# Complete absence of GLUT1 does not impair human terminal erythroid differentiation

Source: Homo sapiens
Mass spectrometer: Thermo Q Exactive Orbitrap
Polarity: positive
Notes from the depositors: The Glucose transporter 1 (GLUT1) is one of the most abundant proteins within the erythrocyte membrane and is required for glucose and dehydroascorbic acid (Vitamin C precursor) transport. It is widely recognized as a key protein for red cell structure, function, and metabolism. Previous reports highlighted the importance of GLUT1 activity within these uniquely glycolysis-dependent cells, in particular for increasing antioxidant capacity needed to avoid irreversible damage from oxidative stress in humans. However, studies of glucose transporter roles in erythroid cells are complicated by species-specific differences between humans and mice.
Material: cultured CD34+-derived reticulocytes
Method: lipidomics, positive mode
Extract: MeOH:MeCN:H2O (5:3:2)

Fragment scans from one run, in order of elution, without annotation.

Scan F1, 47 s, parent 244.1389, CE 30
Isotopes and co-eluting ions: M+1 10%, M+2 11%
92.102: 50 | 101.009: 255 | 119.019: 1000 | 124.025: 97 | 137.029: 296 | 142.035: 605 | 143.055: 41 | 160.046: 150 | 161.066: 848 | 179.039: 41 | 179.076: 372 | 203.053: 46

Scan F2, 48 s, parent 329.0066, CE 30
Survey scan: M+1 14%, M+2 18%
78.957: 160 | 92.103: 133 | 104.993: 1000 | 186.912: 188 | 235.933: 126 | 245.265: 139 | 247.003: 239 | 264.931: 182 | 285.821: 157

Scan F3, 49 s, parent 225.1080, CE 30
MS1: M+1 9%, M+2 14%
101.009: 151 | 119.019: 472 | 124.024: 117 | 137.029: 194 | 142.035: 1000 | 160.045: 230 | 161.066: 327 | 179.076: 195 | 184.082: 40

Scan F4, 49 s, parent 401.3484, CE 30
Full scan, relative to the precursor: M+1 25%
59.061: 92 | 92.105: 93 | 209.168: 79 | 220.226: 76 | 240.232: 1000 | 267.892: 78

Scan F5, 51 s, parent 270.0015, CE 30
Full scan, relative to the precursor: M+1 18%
59.873: 167 | 63.596: 178 | 64.313: 197 | 66.352: 172 | 92.102: 291 | 104.992: 1000 | 105.996: 403 | 146.253: 201 | 194.356: 225

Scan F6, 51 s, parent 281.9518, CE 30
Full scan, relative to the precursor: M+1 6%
92.104: 573 | 97.989: 294 | 104.993: 1000 | 172.941: 225 | 217.032: 278

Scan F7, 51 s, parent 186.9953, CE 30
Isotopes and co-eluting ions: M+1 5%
104.993: 1000

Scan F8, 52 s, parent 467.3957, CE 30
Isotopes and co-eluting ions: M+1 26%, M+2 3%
59.061: 1000 | 235.779: 103 | 243.186: 106 | 303.005: 91 | 378.458: 103

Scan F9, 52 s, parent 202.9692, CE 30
56.935: 42 | 61.941: 48 | 66.010: 46 | 92.106: 70 | 101.009: 219 | 119.019: 1000 | 120.966: 128 | 137.029: 527 | 161.065: 187 | 179.076: 179

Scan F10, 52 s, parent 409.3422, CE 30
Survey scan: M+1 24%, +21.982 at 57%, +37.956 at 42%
92.105: 1000 | 165.211: 474 | 213.078: 483 | 339.272: 522 | 357.276: 630

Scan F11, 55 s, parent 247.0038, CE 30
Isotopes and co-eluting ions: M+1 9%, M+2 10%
82.946: 140 | 98.985: 145 | 104.993: 1000 | 122.883: 149 | 124.007: 118 | 238.973: 121

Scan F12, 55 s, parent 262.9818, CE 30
67.902: 161 | 101.009: 173 | 104.993: 797 | 119.019: 929 | 137.029: 375 | 148.828: 135 | 161.066: 1000 | 164.931: 217 | 179.076: 746 | 208.834: 140

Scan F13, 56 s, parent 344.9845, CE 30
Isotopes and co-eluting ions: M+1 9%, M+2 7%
63.913: 119 | 92.104: 311 | 104.993: 1000 | 138.180: 133 | 161.047: 139 | 261.030: 155 | 262.980: 352

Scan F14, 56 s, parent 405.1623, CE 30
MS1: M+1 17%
65.935: 320 | 91.913: 353 | 112.083: 332 | 138.988: 380 | 156.090: 381 | 282.691: 455 | 293.365: 377 | 323.158: 1000

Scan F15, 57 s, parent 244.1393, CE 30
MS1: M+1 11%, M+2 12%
101.009: 239 | 119.019: 963 | 124.025: 70 | 137.029: 327 | 142.035: 688 | 143.056: 53 | 160.046: 169 | 161.029: 44 | 161.066: 1000 | 179.040: 91 | 179.076: 553 | 184.082: 56

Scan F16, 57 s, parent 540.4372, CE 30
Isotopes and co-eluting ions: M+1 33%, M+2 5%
92.103: 261 | 210.185: 588 | 239.214: 277 | 241.226: 297 | 260.202: 316 | 277.226: 255 | 310.203: 213 | 313.248: 479 | 347.839: 229 | 458.803: 229 | 540.438: 1000

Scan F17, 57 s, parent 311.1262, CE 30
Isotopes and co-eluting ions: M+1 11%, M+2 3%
92.104: 664 | 142.938: 1000 | 145.898: 548 | 222.941: 535 | 303.219: 624

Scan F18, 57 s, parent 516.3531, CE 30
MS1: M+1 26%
64.902: 253 | 71.087: 298 | 78.024: 261 | 92.102: 602 | 153.945: 302 | 219.174: 1000 | 249.149: 846 | 275.990: 326 | 305.210: 410 | 485.738: 361

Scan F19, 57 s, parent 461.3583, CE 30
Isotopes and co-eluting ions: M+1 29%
59.061: 1000 | 138.064: 530 | 282.701: 492 | 459.830: 484

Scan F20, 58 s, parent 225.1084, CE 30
101.009: 185 | 119.019: 561 | 124.025: 95 | 137.029: 149 | 142.035: 1000 | 160.045: 258 | 161.066: 392 | 179.076: 185 | 184.082: 42

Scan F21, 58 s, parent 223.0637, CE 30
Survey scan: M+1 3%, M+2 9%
92.104: 356 | 107.049: 740 | 116.986: 259 | 149.023: 371 | 154.924: 219 | 164.931: 214 | 223.063: 1000

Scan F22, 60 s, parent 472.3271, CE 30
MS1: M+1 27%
58.948: 619 | 62.993: 655 | 91.117: 637 | 92.104: 1000 | 280.797: 764 | 424.740: 748

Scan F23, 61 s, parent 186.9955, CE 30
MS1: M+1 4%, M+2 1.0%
88.878: 44 | 98.984: 54 | 104.993: 1000 | 109.843: 44

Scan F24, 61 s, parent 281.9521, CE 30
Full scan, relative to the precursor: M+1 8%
79.067: 272 | 104.993: 1000 | 216.996: 465 | 277.860: 340

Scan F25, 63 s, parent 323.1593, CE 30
92.102: 509 | 104.993: 526 | 109.029: 206 | 112.012: 172 | 163.111: 1000 | 323.158: 729

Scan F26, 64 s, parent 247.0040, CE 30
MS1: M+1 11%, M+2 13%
90.870: 116 | 92.102: 244 | 104.993: 1000 | 115.142: 136 | 187.054: 131 | 205.988: 147

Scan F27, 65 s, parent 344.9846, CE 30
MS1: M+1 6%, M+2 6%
92.104: 410 | 104.993: 1000 | 261.031: 235 | 262.982: 209

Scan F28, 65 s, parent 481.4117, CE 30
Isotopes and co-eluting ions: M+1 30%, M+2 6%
51.046: 146 | 51.940: 166 | 59.061: 1000 | 92.102: 272 | 97.905: 230 | 135.895: 222 | 147.072: 232 | 271.173: 221 | 283.854: 205 | 331.966: 211 | 402.192: 221 | 416.184: 233

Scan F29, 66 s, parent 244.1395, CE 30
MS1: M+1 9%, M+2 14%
101.009: 256 | 119.019: 1000 | 124.025: 62 | 137.029: 260 | 142.035: 676 | 143.055: 58 | 160.045: 145 | 161.066: 899 | 179.040: 59 | 179.076: 493 | 184.082: 45

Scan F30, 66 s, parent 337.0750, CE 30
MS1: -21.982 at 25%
68.119: 435 | 92.104: 592 | 133.291: 517 | 204.252: 528 | 337.075: 1000

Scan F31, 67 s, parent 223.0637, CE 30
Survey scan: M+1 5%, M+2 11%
78.052: 288 | 92.101: 485 | 92.105: 415 | 107.049: 634 | 149.023: 728 | 170.919: 303 | 223.064: 1000

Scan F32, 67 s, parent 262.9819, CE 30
101.009: 160 | 104.992: 381 | 116.071: 95 | 119.019: 750 | 137.029: 111 | 143.056: 90 | 161.066: 1000 | 164.931: 81 | 179.076: 405

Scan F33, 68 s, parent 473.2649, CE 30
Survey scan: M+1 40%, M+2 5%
59.061: 1000 | 81.060: 251 | 186.970: 272 | 198.898: 279 | 303.168: 311

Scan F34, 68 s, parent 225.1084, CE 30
92.103: 46 | 101.009: 181 | 119.019: 711 | 124.024: 151 | 137.030: 164 | 142.035: 1000 | 160.046: 260 | 161.066: 398 | 179.076: 219

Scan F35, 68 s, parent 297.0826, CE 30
100.910: 736 | 131.840: 770 | 131.906: 730 | 209.821: 787 | 256.264: 1000

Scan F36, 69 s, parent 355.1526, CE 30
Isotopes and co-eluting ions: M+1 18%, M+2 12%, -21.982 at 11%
51.899: 333 | 91.057: 425 | 92.101: 479 | 103.076: 646 | 106.941: 357 | 139.135: 372 | 355.152: 1000

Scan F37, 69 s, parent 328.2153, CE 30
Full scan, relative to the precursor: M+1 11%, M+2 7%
50.063: 407 | 74.503: 507 | 92.105: 1000 | 100.469: 495 | 110.274: 465 | 120.534: 502 | 136.264: 578 | 138.188: 556 | 148.041: 555

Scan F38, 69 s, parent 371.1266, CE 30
59.061: 558 | 60.082: 375 | 73.048: 405 | 78.895: 418 | 91.058: 1000 | 129.055: 365 | 285.009: 502 | 303.094: 441 | 344.027: 415

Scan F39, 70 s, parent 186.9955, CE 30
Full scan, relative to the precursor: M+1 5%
51.345: 51 | 61.393: 46 | 64.398: 58 | 80.799: 73 | 92.104: 68 | 92.953: 54 | 96.499: 61 | 104.993: 1000 | 141.357: 61 | 143.675: 65

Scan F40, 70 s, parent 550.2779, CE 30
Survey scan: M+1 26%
59.061: 392 | 92.101: 633 | 92.106: 640 | 129.055: 1000 | 235.036: 389 | 410.339: 469 | 429.669: 435 | 439.883: 486 | 519.476: 408
